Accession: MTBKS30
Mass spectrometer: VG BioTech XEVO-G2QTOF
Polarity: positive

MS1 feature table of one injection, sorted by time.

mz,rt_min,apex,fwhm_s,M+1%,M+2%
441.310,7.04,1.4e2,1,-,-
171.143,7.04,1.7e2,1,-,-
459.312,7.04,1.3e2,1,-,-
139.988,7.05,3.2e2,3,-,-
169.979,7.05,1.9e2,2,-,-
214.093,7.05,2.1e2,3,-,-
470.275,7.05,2.1e2,2,-,-
532.321,7.06,2.0e2,1,-,-
167.148,7.06,1.4e2,2,-,-
185.149,7.06,1.3e2,3,-,-
526.229,7.06,1.2e2,2,-,-
214.088,7.06,2.1e2,2,-,-
267.172,7.06,2.9e2,3,-,-
525.233,7.06,1.7e2,4,-,-
112.517,7.06,1.4e2,5,-,-
224.169,7.06,1.2e2,1,-,-
504.305,7.07,1.7e2,2,-,-
199.166,7.07,1.5e2,2,-,-
130.048,7.07,2.1e2,5,-,-
163.042,7.07,2.0e2,2,-,-
516.322,7.07,2.0e2,2,-,-
156.990,7.08,1.9e2,2,-,-
183.138,7.08,1.6e2,4,-,-
149.931,7.08,1.6e2,6,-,-
90.504,7.08,2.6e2,1,-,-
214.087,7.08,1.9e2,1,-,-
190.961,7.08,1.2e2,4,-,-
163.148,7.08,1.2e2,2,-,-
186.954,7.09,2.2e2,2,-,-
182.985,7.09,1.4e2,4,-,-
469.249,7.09,2.2e2,2,-,-
182.962,7.10,1.9e2,2,-,-
343.227,7.10,1.2e2,6,-,-
224.166,7.10,2.6e2,2,-,-
111.525,7.10,1.9e2,2,-,-
211.170,7.10,1.6e2,3,-,-
139.992,7.10,1.5e2,1,-,-
141.979,7.11,1.2e2,2,-,-
285.184,7.11,2.2e2,2,-,-
185.155,7.11,2.0e2,3,-,-
530.312,7.12,1.6e2,3,-,-
251.202,7.12,1.4e2,4,-,-
293.213,7.12,1.4e2,1,-,-
158.986,7.13,1.4e2,4,-,-
199.170,7.13,1.8e2,9,-,-
485.248,7.13,1.8e2,2,-,-
285.181,7.13,1.6e2,1,-,-
485.262,7.14,1.5e2,2,-,-
293.209,7.14,1.4e2,3,-,-
149.133,7.14,1.2e2,2,-,-
163.039,7.14,2.4e2,5,-,-
223.988,7.14,1.4e2,4,-,-
147.929,7.14,1.2e2,4,-,-
90.506,7.14,2.9e2,2,-,-
153.128,7.15,2.4e2,1,-,-
184.982,7.15,2.3e2,3,-,-
188.955,7.15,2.1e2,1,-,-
255.157,7.15,1.7e2,3,-,-
149.929,7.15,1.5e2,6,-,-
185.152,7.15,1.6e2,6,-,-
265.159,7.15,1.4e2,2,-,-
113.057,7.15,1.4e2,1,-,-
527.243,7.16,3.8e2,2,-,-
184.987,7.16,3.7e2,4,-,-
169.978,7.16,2.1e2,2,-,-
534.351,7.16,2.2e2,4,-,-
509.225,7.16,2.1e2,2,-,-
149.128,7.16,1.4e2,5,-,-
532.328,7.17,3.9e2,4,-,-
534.331,7.17,2.4e2,2,-,-
169.084,7.17,1.9e2,4,-,-
186.981,7.17,1.8e2,6,-,-
156.992,7.17,1.7e2,2,-,-
112.520,7.17,1.7e2,2,-,-
436.267,7.17,1.5e2,2,-,-
535.344,7.17,1.4e2,3,-,-
131.535,7.17,1.3e2,4,-,-
454.264,7.17,2.8e2,4,-,-
153.129,7.17,2.0e2,4,-,-
224.166,7.17,1.6e2,3,-,-
284.618,7.17,1.2e2,3,-,-
190.959,7.18,1.5e2,3,-,-
223.168,7.18,1.2e2,5,-,-
149.134,7.21,1.3e2,6,-,-
130.969,7.21,1.3e2,5,-,-
169.087,7.22,2.2e2,6,-,-
509.209,7.22,1.9e2,5,-,-
254.082,7.22,1.4e2,3,-,-
487.282,7.23,2.7e2,3,-,-
509.221,7.23,2.4e2,5,-,-
171.147,7.23,1.9e2,2,-,-
500.297,7.24,2.4e2,4,-,-
167.142,7.24,2.4e2,6,-,-
437.270,7.24,2.1e2,7,-,-
113.015,7.25,2.2e2,4,-,-
281.153,7.25,1.7e2,6,-,-
149.929,7.26,1.4e2,3,-,-
171.135,7.26,1.3e2,6,-,-
224.168,7.27,1.6e2,4,-,-
251.202,7.27,1.4e2,2,-,-
167.146,7.27,1.3e2,3,-,-
130.966,7.27,2.2e2,3,-,-
509.234,7.27,1.5e2,2,-,-
156.991,7.27,1.3e2,3,-,-
223.989,7.27,1.2e2,3,-,-
223.993,7.28,1.2e2,7,-,-
167.142,7.28,1.2e2,3,-,-
204.145,7.28,1.8e2,2,-,-
186.977,7.29,1.4e2,2,-,-
91.504,7.29,1.3e2,2,-,-
169.977,7.29,2.0e2,3,-,-
141.983,7.29,1.4e2,2,-,-
111.520,7.30,3.3e2,1,-,-
163.038,7.30,2.4e2,3,-,-
110.017,7.30,1.8e2,3,-,-
153.126,7.31,1.7e2,5,-,-
91.501,7.31,1.2e2,6,-,-
190.962,7.32,1.2e2,2,-,-
102.034,7.32,1.2e2,2,-,-
158.003,7.32,1.2e2,5,-,-
90.504,7.32,2.6e2,2,-,-
112.520,7.32,1.9e2,2,-,-
182.986,7.32,1.3e2,3,-,-
507.200,7.32,1.3e2,4,-,-
199.171,7.33,1.8e2,2,-,-
139.983,7.33,1.8e2,4,-,-
149.134,7.33,1.4e2,2,-,-
130.965,7.33,1.7e2,4,-,-
265.150,7.33,1.4e2,3,-,-
469.257,7.33,1.4e2,3,-,-
186.978,7.33,1.4e2,3,-,-
514.328,7.36,2.4e2,4,-,-
111.518,7.36,2.2e2,3,-,-
224.167,7.37,2.0e2,3,-,-
268.172,7.37,1.8e2,2,-,-
499.226,7.37,1.9e2,3,-,-
169.090,7.37,1.2e2,2,-,-
295.232,7.38,1.5e2,5,-,-
112.518,7.38,1.4e2,4,-,-
190.952,7.38,1.3e2,2,-,-
534.346,7.39,3.1e2,3,-,-
417.240,7.39,1.9e2,3,-,-
268.184,7.39,1.7e2,2,-,-
269.211,7.39,1.4e2,5,-,-
169.981,7.39,1.4e2,2,-,-
293.209,7.39,1.7e2,7,-,-
294.199,7.39,1.2e2,3,-,-
265.162,7.41,1.8e2,4,-,-
179.059,7.41,1.6e2,3,-,-
471.273,7.41,2.5e2,4,44,-
111.521,7.42,2.6e2,3,-,-
224.163,7.42,1.5e2,5,-,-
251.203,7.42,1.3e2,7,-,-
158.956,7.43,2.6e2,3,-,-
453.261,7.44,3.6e2,3,-,-
223.098,7.44,2.5e2,4,-,-
113.016,7.44,2.1e2,5,-,-
1119.862,7.44,2.0e2,3,-,-
130.965,7.44,1.8e2,3,-,-
102.034,7.44,1.7e2,4,-,-
91.504,7.44,1.6e2,4,-,-
150.020,7.44,1.3e2,2,-,-
197.154,7.44,1.2e2,9,-,-
905.492,7.44,1.3e2,3,-,-
158.003,7.45,1.3e2,4,-,-
141.984,7.45,2.0e2,2,-,-
156.992,7.45,1.7e2,3,-,-
195.994,7.45,1.2e2,2,-,-
190.961,7.46,1.7e2,4,-,-
186.979,7.47,2.2e2,5,-,-
99.513,7.47,1.6e2,2,-,-
113.019,7.48,1.7e2,7,-,-
387.177,7.51,1.8e2,4,-,-
225.177,7.51,1.4e2,5,-,-
223.988,7.51,1.7e2,3,-,-
163.042,7.52,1.9e2,4,-,-
453.268,7.52,1.7e2,2,-,-
185.154,7.52,1.4e2,4,-,-
141.982,7.52,1.2e2,3,-,-
156.993,7.52,1.6e2,2,-,-
199.168,7.52,1.5e2,5,-,-
188.955,7.52,1.4e2,5,-,-
140.996,7.52,1.3e2,1,-,-
496.273,7.52,1.2e2,1,-,-
269.215,7.52,1.2e2,6,-,-
223.992,7.53,1.9e2,3,-,-
156.990,7.54,1.6e2,2,-,-
91.501,7.54,1.3e2,4,-,-
110.020,7.54,2.7e2,14,-,-
148.059,7.54,1.2e2,2,-,-
139.987,7.55,3.0e2,9,-,-
147.931,7.55,2.2e2,3,-,-
496.278,7.55,3.0e2,2,-,-
435.260,7.55,2.2e2,1,-,-
190.959,7.55,1.5e2,2,-,-
182.983,7.55,1.3e2,1,-,-
479.263,7.56,2.7e2,2,-,-
293.209,7.56,1.3e2,3,-,-
306.619,7.56,1.2e2,1,-,-
580.328,7.56,1.5e2,3,-,-
